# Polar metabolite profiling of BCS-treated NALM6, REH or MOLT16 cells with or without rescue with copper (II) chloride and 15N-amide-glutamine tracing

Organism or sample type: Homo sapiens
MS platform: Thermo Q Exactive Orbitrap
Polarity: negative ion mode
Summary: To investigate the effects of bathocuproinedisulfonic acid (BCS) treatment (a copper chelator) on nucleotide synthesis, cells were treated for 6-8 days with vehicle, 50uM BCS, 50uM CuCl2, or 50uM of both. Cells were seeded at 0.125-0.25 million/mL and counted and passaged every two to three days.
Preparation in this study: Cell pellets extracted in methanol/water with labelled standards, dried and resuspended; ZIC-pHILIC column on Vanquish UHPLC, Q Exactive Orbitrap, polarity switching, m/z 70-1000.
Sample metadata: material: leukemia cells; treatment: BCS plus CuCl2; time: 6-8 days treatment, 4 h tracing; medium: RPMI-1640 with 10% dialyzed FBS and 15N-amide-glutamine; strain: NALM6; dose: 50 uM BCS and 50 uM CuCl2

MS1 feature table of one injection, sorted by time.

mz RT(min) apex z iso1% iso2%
438.094 8.98 3.8e5 - - -
168.014 8.99 2.1e6 - - -
419.065 8.99 4.0e5 1 14 -
402.014 8.99 2.6e5 1 13 -
212.003 8.99 2.1e5 - - -
364.070 8.99 2.0e5 - - -
170.019 8.99 2.0e5 - - -
229.987 8.99 1.6e5 - - -
335.081 8.99 1.5e5 - - -
379.089 8.99 1.5e5 1 16 -
121.013 8.99 1.5e5 - - -
167.000 8.99 1.5e5 - - -
335.063 9.01 7.5e5 - - -
563.949 9.01 4.0e5 1 34 -
245.031 9.01 2.0e6 - - -
346.056 9.01 8.7e5 1 9 101
321.081 9.01 3.6e5 - - -
377.073 9.01 2.1e5 - - -
362.042 9.01 1.9e5 - - -
138.016 9.01 1.7e5 - - -
111.010 9.04 1.6e6 - - -
168.044 9.04 1.1e6 - - -
112.990 9.04 5.7e5 - - -
383.986 9.04 5.1e5 1 16 -
401.057 9.04 4.7e5 1 17 -
172.027 9.04 2.5e5 - - -
98.025 9.04 2.4e5 - - -
115.078 9.04 1.7e5 - - -
216.033 9.04 1.6e5 - - -
171.140 9.04 1.6e5 - - -
233.155 9.04 1.6e5 - - -
445.044 9.04 1.5e5 - - -
383.047 9.06 1.8e6 1 13 -
465.070 9.06 3.8e5 1 18 -
435.079 9.06 1.7e6 1 16 -
71.014 9.06 1.2e6 - - -
212.076 9.06 1.1e6 - - -
363.038 9.06 7.2e5 1 14 -
343.042 9.06 4.7e5 1 24 -
345.028 9.06 3.6e5 - - -
144.032 9.06 3.4e5 - - -
95.980 9.06 3.4e5 - - -
379.033 9.06 3.2e5 1 18 44
165.021 9.06 3.0e5 - - -
242.177 9.06 2.7e5 - - -
405.029 9.06 2.4e5 - - -
854.129 9.06 2.0e5 - - -
199.171 9.06 1.7e5 - - -
210.035 9.06 1.6e5 - - -
407.064 9.06 1.6e5 - - -
698.080 9.06 1.5e5 1 40 -
409.044 9.08 4.6e5 1 11 -
408.060 9.08 4.0e5 - - -
540.054 9.08 1.7e6 - - -
391.033 9.08 1.4e6 1 17 -
542.048 9.08 3.2e5 1 23 -
333.028 9.08 2.6e5 - - -
350.062 9.08 2.5e5 - - -
126.021 9.08 2.4e5 - - -
281.471 9.08 2.4e5 - - -
116.037 9.08 2.1e5 - - -
316.035 9.08 2.1e5 - - -
808.124 9.08 1.6e5 - - -
129.057 9.08 1.6e5 - - -
390.037 9.10 4.5e5 - - -
338.017 9.10 2.6e5 - - -
347.043 9.11 5.5e5 - - -
341.073 9.11 5.4e5 - - -
348.063 9.11 4.7e5 - - -
278.999 9.11 3.4e5 - - -
143.109 9.11 3.3e5 - - -
91.022 9.11 3.1e5 - - -
441.089 9.11 2.2e5 - - -
471.026 9.11 1.9e5 - - -
246.034 9.11 1.9e5 - - -
409.008 9.11 1.9e5 - - -
320.965 9.11 1.7e5 - - -
349.059 9.13 2.0e6 - - -
389.034 9.13 5.9e5 - - -
283.265 9.13 4.1e5 - - -
89.025 9.13 1.7e6 - - -
128.050 9.13 1.4e6 - - -
449.075 9.13 6.6e5 1 23 -
456.087 9.13 6.1e5 1 26 -
390.049 9.13 5.3e5 1 18 76
317.032 9.13 5.3e5 1 5 -
429.048 9.13 4.3e5 1 18 -
541.058 9.13 4.0e5 - - -
361.022 9.13 4.0e5 - - -
263.041 9.13 3.7e5 - - -
292.068 9.13 3.7e5 - - -
148.035 9.13 3.2e5 - - -
363.057 9.13 2.7e5 - - -
280.068 9.13 2.6e5 - - -
264.073 9.13 2.6e5 - - -
118.016 9.13 2.6e5 - - -
256.237 9.13 2.5e5 - - -
665.100 9.13 2.4e5 - - -
447.060 9.13 2.3e5 - - -
389.053 9.13 2.2e5 - - -
238.979 9.13 2.1e5 - - -
394.052 9.13 1.9e5 - - -
309.916 9.13 1.7e5 - - -
475.090 9.13 1.6e5 - - -
522.089 9.13 1.6e5 - - -
479.086 9.13 1.5e5 - - -
332.031 9.13 1.5e5 - - -
145.063 9.16 9.7e5 - - -
379.052 9.16 9.3e5 1 10 -
201.022 9.16 8.5e5 - - -
321.047 9.16 6.6e5 - - -
387.038 9.16 5.9e5 1 10 -
421.063 9.16 4.7e5 - - -
333.068 9.16 4.5e5 - - -
102.028 9.16 4.4e5 - - -
233.031 9.16 3.6e5 - - -
394.063 9.16 2.7e5 - - -
372.031 9.16 2.6e5 - - -
432.128 9.16 2.5e5 - - -
357.028 9.16 2.4e5 - - -
551.071 9.16 2.4e5 - - -
390.998 9.16 2.2e5 - - -
333.077 9.16 2.2e5 - - -
524.083 9.16 2.2e5 - - -
303.466 9.16 2.0e5 - - -
275.042 9.16 2.0e5 - - -
366.040 9.16 2.0e5 - - -
346.047 9.16 2.0e5 - - -
393.079 9.18 2.9e5 - - -
217.047 9.18 1.3e6 - - -
189.005 9.18 1.1e6 - - -
88.988 9.18 1.0e6 - - -
102.020 9.18 7.3e5 - - -
461.073 9.18 4.1e5 - - -
391.067 9.18 3.9e5 - - -
258.984 9.18 3.0e5 - - -
339.057 9.21 1.1e6 - - -
322.022 9.21 1.1e6 - - -
271.004 9.21 8.3e5 - - -
193.025 9.21 7.4e5 - - -
367.035 9.21 5.0e5 - - -
249.023 9.21 4.4e5 - - -
407.013 9.21 3.8e5 - - -
351.043 9.23 2.4e6 - - -
147.064 9.23 1.5e6 - - -
351.080 9.23 1.3e6 - - -
382.062 9.23 7.3e5 - - -
392.065 9.23 6.9e5 - - -
72.993 9.23 5.8e5 - - -
117.010 9.25 1.0e6 - - -
365.036 9.25 8.3e5 - - -
272.089 9.28 7.0e5 - - -
350.049 9.28 5.2e5 - - -
376.006 9.28 4.6e5 - - -
355.052 9.28 4.3e5 - - -
570.998 9.30 7.8e5 1 20 -
353.993 9.30 5.5e5 1 7 -
391.012 9.30 4.1e5 - - -
608.942 9.32 1.6e5 - - -
112.990 9.33 2.7e6 - - -
176.021 9.33 2.4e6 - - -
229.977 9.33 1.3e6 - - -
231.063 9.33 1.0e6 - - -
332.076 9.33 9.6e5 - - -
73.029 9.33 9.5e5 - - -
437.021 9.33 7.7e5 - - -
406.009 9.35 2.8e6 - - -
253.003 9.35 2.1e6 - - -
375.003 9.35 1.5e6 - - -
351.035 9.35 1.0e6 - - -
607.939 9.35 9.7e5 - - -
549.059 9.35 9.3e5 - - -
396.971 9.35 8.7e5 - - -
393.014 9.35 8.4e5 - - -
354.065 9.35 8.3e5 - - -
390.049 9.35 7.2e5 - - -
375.015 9.35 6.9e5 1 4 -
262.057 9.35 5.1e5 - - -
303.035 9.35 4.0e5 - - -
85.030 9.38 2.9e6 - - -
174.997 9.38 2.6e6 - - -
131.048 9.38 2.0e6 - - -
389.013 9.38 1.6e6 - - -
170.011 9.38 9.0e5 - - -
88.012 9.38 7.0e5 - - -
131.036 9.40 1.2e6 - - -
391.089 9.40 5.4e5 - - -
124.000 9.40 4.7e5 - - -
571.054 9.42 2.3e5 - - -
682.129 9.42 1.9e5 1 27 32
157.015 9.42 1.1e6 - - -
359.026 9.42 5.3e5 - - -
275.041 9.42 3.8e5 - - -
459.088 9.44 1.5e5 1 34 -
175.043 9.45 2.5e6 - - -
361.048 9.45 1.1e6 1 10 -
117.010 9.45 9.1e5 - - -
234.992 9.45 8.1e5 - - -
445.091 9.45 5.0e5 - - -
351.232 9.45 3.6e5 - - -
175.009 9.47 2.5e6 - - -
176.021 9.47 1.6e6 - - -
364.991 9.47 7.7e5 - - -
392.052 9.47 6.7e5 - - -
535.076 9.47 5.8e5 - - -
551.069 9.47 4.7e5 - - -
543.062 9.47 4.4e5 - - -
327.047 9.47 3.8e5 - - -
322.050 9.47 3.6e5 - - -
458.041 9.47 3.3e5 - - -
557.057 9.47 3.2e5 - - -
175.054 9.50 1.5e6 - - -
201.022 9.50 7.5e5 - - -
381.981 9.50 4.4e5 - - -
259.985 9.50 4.1e5 - - -
337.078 9.50 3.5e5 - - -
460.079 9.50 3.5e5 - - -
423.079 9.50 3.4e5 - - -
550.062 9.50 3.2e5 - - -
254.992 9.50 3.0e5 - - -
247.046 9.52 1.3e6 - - -
345.058 9.52 9.9e5 - - -
197.008 9.52 8.1e5 - - -
374.054 9.52 7.7e5 - - -
128.001 9.52 6.2e5 - - -
291.073 9.52 5.5e5 1 5 41
489.070 9.52 4.9e5 - - -
274.057 9.52 3.8e5 - - -
309.047 9.52 3.8e5 - - -
377.043 9.52 3.2e5 - - -
337.089 9.52 3.2e5 - - -
507.080 9.52 2.5e5 - - -
472.056 9.52 2.5e5 - - -
468.100 9.54 2.4e5 1 23 -
161.010 9.54 8.7e5 - - -
367.035 9.54 6.3e5 - - -
394.946 9.54 6.1e5 - - -
359.026 9.54 5.2e5 - - -
363.039 9.54 4.6e5 - - -
373.028 9.54 4.1e5 - - -
251.041 9.54 4.0e5 - - -
389.034 9.54 3.8e5 - - -
235.047 9.54 3.6e5 - - -
394.052 9.54 3.5e5 - - -
319.048 9.54 3.3e5 - - -
350.976 9.54 3.1e5 - - -
233.156 9.54 3.1e5 - - -
338.073 9.54 3.0e5 - - -
393.068 9.54 2.7e5 - - -
350.883 9.54 2.6e5 - - -
407.046 9.54 2.5e5 - - -
389.084 9.54 2.4e5 - - -
256.237 9.54 2.4e5 - - -
462.081 9.54 2.0e5 - - -
321.047 9.56 1.5e6 - - -
367.069 9.57 7.7e5 - - -
130.016 9.57 7.2e5 - - -
394.984 9.57 5.8e5 - - -
154.016 9.57 5.6e5 - - -
359.060 9.57 4.7e5 - - -
387.068 9.57 3.7e5 - - -
262.057 9.57 3.5e5 - - -
243.062 9.57 2.5e5 - - -
277.943 9.57 2.1e5 - - -
556.105 9.57 2.0e5 - - -
289.029 9.57 1.9e5 - - -
290.051 9.57 1.8e5 - - -
690.170 9.57 1.7e5 - - -
393.049 9.59 1.7e6 - - -
893.221 9.59 1.2e6 1 30 -
292.068 9.59 1.1e6 - - -
369.057 9.59 9.4e5 - - -
278.060 9.59 7.2e5 - - -
461.075 9.59 6.6e5 - - -
322.050 9.59 4.2e5 - - -
259.046 9.59 2.6e5 - - -
295.067 9.59 2.0e5 - - -
281.052 9.59 2.0e5 - - -
390.998 9.59 1.8e5 - - -
331.049 9.59 1.7e5 - - -
481.084 9.59 1.7e5 - - -
438.090 9.59 1.6e5 - - -
589.076 9.59 1.5e5 - - -
358.091 9.62 1.8e6 1 16 -
78.959 9.62 1.3e6 - - -
505.145 9.62 1.2e6 1 29 10
317.032 9.62 5.7e5 - - -
717.189 9.62 5.5e5 - - -
568.129 9.62 4.4e5 - - -
324.066 9.62 3.2e5 - - -
349.059 9.62 3.1e5 - - -
287.041 9.62 2.7e5 - - -
131.025 9.62 2.6e5 - - -
321.083 9.62 2.1e5 - - -
327.034 9.62 2.1e5 - - -
276.073 9.62 2.0e5 - - -
441.089 9.62 1.9e5 - - -
549.135 9.62 1.9e5 - - -
273.073 9.62 1.6e5 - - -
346.046 9.62 1.5e5 - - -
344.049 9.62 1.5e5 - - -
344.060 9.64 8.5e5 - - -
102.057 9.64 2.4e6 - - -
147.044 9.64 2.3e6 - - -
182.010 9.64 2.1e6 - - -
129.040 9.64 1.7e6 - - -
229.977 9.64 1.4e6 - - -
550.119 9.64 1.2e6 1 22 -
74.025 9.64 1.1e6 - - -
245.063 9.64 6.1e5 - - -
208.047 9.64 5.8e5 - - -
95.962 9.64 5.2e5 - - -
408.059 9.64 5.0e5 1 39 -
322.078 9.64 4.4e5 - - -
242.081 9.64 3.9e5 - - -
185.988 9.64 3.8e5 - - -
319.079 9.64 3.5e5 - - -
278.999 9.64 3.0e5 - - -
249.062 9.64 2.2e5 - - -
231.063 9.64 2.1e5 - - -
248.042 9.64 1.9e5 - - -
527.128 9.64 1.6e5 - - -
392.097 9.64 1.5e5 - - -
305.052 9.67 2.8e6 - - -
329.112 9.67 2.3e6 1 10 -
152.061 9.67 1.8e6 - - -
104.036 9.67 1.0e6 - - -
122.987 9.67 8.1e5 - - -
152.013 9.67 7.4e5 - - -
390.081 9.67 7.1e5 - - -
315.081 9.67 5.2e5 1 24 -
265.020 9.67 3.5e5 - - -
909.218 9.67 3.4e5 - - -
351.094 9.67 3.3e5 - - -
129.033 9.67 3.2e5 - - -
688.211 9.67 2.9e5 1 40 -
355.053 9.67 2.5e5 - - -
128.032 9.67 2.5e5 - - -
384.079 9.67 1.7e5 - - -
318.036 9.67 1.6e5 - - -
168.029 9.69 1.5e6 - - -
169.993 9.69 1.1e6 - - -
409.099 9.69 9.3e5 1 15 -
374.086 9.69 4.7e5 1 35 -
337.042 9.69 4.6e5 1 24 -
353.009 9.69 3.9e5 - - -
168.014 9.69 3.9e5 - - -
118.016 9.69 2.9e5 - - -
86.025 9.69 2.5e5 - - -
115.078 9.69 2.2e5 - - -
183.014 9.69 2.2e5 - - -
123.010 9.69 1.7e5 - - -
370.060 9.69 1.7e5 - - -
228.065 9.69 1.6e5 - - -
309.019 9.71 2.3e6 - - -
396.998 9.71 2.1e6 1 15 5
168.044 9.71 1.3e6 - - -
212.076 9.71 1.1e6 - - -
573.031 9.71 7.0e5 - - -
262.018 9.71 4.4e5 - - -
280.036 9.71 3.6e5 - - -
580.065 9.71 2.7e5 1 16 -
115.042 9.71 2.6e5 - - -
505.065 9.71 2.5e5 - - -
172.027 9.71 2.1e5 - - -
116.037 9.71 2.0e5 - - -
246.063 9.71 1.6e5 - - -
99.009 9.74 2.3e6 - - -
349.042 9.74 1.0e6 - - -
139.025 9.74 4.7e5 - - -
88.004 9.74 3.9e5 - - -
294.083 9.74 3.2e5 - - -
405.068 9.74 3.0e5 - - -
535.028 9.74 2.1e5 - - -
306.008 9.74 2.0e5 - - -
112.014 9.74 1.9e5 - - -
267.073 9.74 1.7e5 - - -
427.125 9.74 1.7e5 - - -
88.988 9.76 6.0e5 - - -
310.023 9.76 3.8e5 - - -
154.016 9.76 3.0e5 - - -
589.027 9.76 2.7e5 - - -
293.052 9.76 2.3e5 - - -
201.053 9.76 1.8e5 - - -
336.058 9.76 1.6e5 - - -
261.073 9.78 2.1e6 - - -
343.092 9.78 2.7e5 - - -
175.018 9.79 2.1e6 - - -
71.014 9.79 8.4e5 - - -
361.023 9.79 5.2e5 1 15 -
134.049 9.79 4.2e5 - - -
136.042 9.79 3.9e5 - - -
162.042 9.79 3.2e5 - - -
169.016 9.79 2.9e5 - - -
163.075 9.79 1.9e5 - - -
352.089 9.79 1.8e5 - - -
574.035 9.79 1.7e5 - - -
316.068 9.79 1.7e5 - - -
189.005 9.79 1.7e5 - - -
366.068 9.81 6.4e5 - - -
